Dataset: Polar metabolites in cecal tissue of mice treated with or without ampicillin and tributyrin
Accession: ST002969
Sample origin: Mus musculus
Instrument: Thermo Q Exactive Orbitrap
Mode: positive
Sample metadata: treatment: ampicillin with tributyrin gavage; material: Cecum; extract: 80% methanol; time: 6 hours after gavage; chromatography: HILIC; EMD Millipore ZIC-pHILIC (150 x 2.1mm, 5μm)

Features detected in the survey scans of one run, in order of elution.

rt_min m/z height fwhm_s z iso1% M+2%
5.05 158.098 1.8e5 18 - - -
5.06 814.629 1.6e5 76 - - -
5.06 747.608 1.3e5 69 - - -
5.06 743.577 1.2e5 62 - - -
5.06 776.557 1.1e5 82 - - -
5.06 764.522 1.0e5 57 1 66 -
5.06 771.571 6.0e4 16 - - -
5.06 793.557 5.8e4 73 - - -
5.09 774.542 9.1e4 78 - - -
5.09 778.572 8.4e4 38 - - -
5.09 663.454 7.8e4 121 - - -
5.11 116.070 5.0e5 26 - - -
5.11 106.086 3.3e5 16 - - -
5.11 176.092 1.3e5 27 - - -
5.11 158.081 6.8e4 64 - - -
5.11 226.119 5.9e4 15 - - -
5.12 780.588 5.9e4 49 1 60 -
5.14 338.342 1.6e5 140 - - -
5.14 288.217 1.4e5 26 1 21 -
5.15 772.620 1.3e5 71 - - -
5.15 792.590 1.1e5 78 - - -
5.15 794.567 7.5e4 29 1 51 -
5.18 796.618 9.4e4 71 - - -
5.18 754.537 8.9e4 69 - - -
5.20 149.082 1.7e5 29 - - -
5.20 139.050 5.7e4 18 - - -
5.21 837.618 1.7e5 76 - - -
5.23 99.055 1.3e5 78 - - -
5.23 98.071 6.5e4 78 - - -
5.24 773.623 6.9e4 47 - - -
5.26 89.079 6.0e4 60 - - -
5.26 151.110 5.8e4 20 - - -
5.27 637.304 1.5e5 71 1 45 -
5.33 623.319 7.8e4 47 - - -
5.38 102.055 9.8e4 22 - - -
5.39 603.292 2.4e5 33 - - -
5.39 601.335 1.4e5 31 - - -
5.39 655.334 1.0e5 80 - - -
5.39 605.308 7.6e4 40 1 34 -
5.39 638.334 6.7e4 57 - - -
5.42 621.304 2.3e5 37 1 35 -
5.42 583.324 1.7e5 33 - - -
5.45 599.319 2.6e5 27 - - -
5.45 604.296 7.7e4 31 - - -
5.45 582.312 7.3e4 31 - - -
5.48 204.123 1.8e5 49 1 10 -
5.48 212.059 1.2e5 27 - - -
5.48 584.327 6.1e4 33 - - -
5.51 250.093 4.8e5 18 1 11 -
5.51 368.043 2.2e5 11 1 17 -
5.51 245.138 7.9e4 20 - - -
5.51 151.061 7.0e4 20 - - -
5.51 208.097 6.9e4 31 - - -
5.54 160.043 2.5e5 29 - - -
5.54 181.053 1.2e5 18 - - -
5.54 117.054 1.0e5 18 - - -
5.54 271.060 9.0e4 40 - - -
5.54 581.308 2.5e5 31 - - -
5.57 866.410 1.5e5 31 - - -
5.57 600.322 6.9e4 29 - - -
5.60 407.239 7.8e4 33 - - -
5.60 72.971 6.6e4 7 - - -
5.60 217.107 5.9e4 24 - - -
5.60 526.314 5.4e5 38 1 30 -
5.60 447.129 7.9e4 26 1 31 -
5.63 238.107 1.4e5 24 - - -
5.63 597.303 3.6e5 35 1 30 -
5.63 667.297 2.5e5 56 - - -
5.63 525.301 8.4e4 33 - - -
5.69 174.112 1.0e5 31 - - -
5.69 579.292 4.3e5 27 1 31 -
5.69 865.407 2.8e5 35 - - -
5.72 72.971 6.5e4 25 - - -
5.72 524.298 2.9e5 36 - - -
5.72 668.300 9.9e4 58 - - -
5.76 526.191 7.1e4 24 - - -
5.78 324.137 1.7e5 33 - - -
5.78 362.254 1.0e5 25 1 20 -
5.78 217.155 9.7e4 26 - - -
5.78 186.076 5.7e4 22 - - -
5.79 573.304 1.0e5 26 1 30 -
5.79 665.281 6.7e4 33 - - -
5.79 475.325 6.0e4 80 - - -
5.79 522.282 5.8e4 7 - - -
5.81 335.022 7.2e5 15 1 15 4
5.81 196.076 3.2e5 29 - - -
5.81 255.065 1.9e5 15 1 17 -
5.81 184.133 1.2e5 18 - - -
5.81 202.144 8.8e4 22 - - -
5.82 538.318 6.9e4 24 - - -
5.84 164.092 6.4e4 20 - - -
5.85 555.292 1.5e5 26 - - -
5.85 839.428 1.2e5 18 - - -
5.85 613.281 5.8e4 13 - - -
5.88 464.262 3.1e5 20 1 34 -
5.88 727.386 1.6e5 33 1 43 -
5.88 612.228 9.9e4 22 1 41 -
5.88 482.348 9.1e4 24 - - -
5.88 537.327 7.4e4 27 - - -
5.91 482.272 4.6e5 31 1 43 -
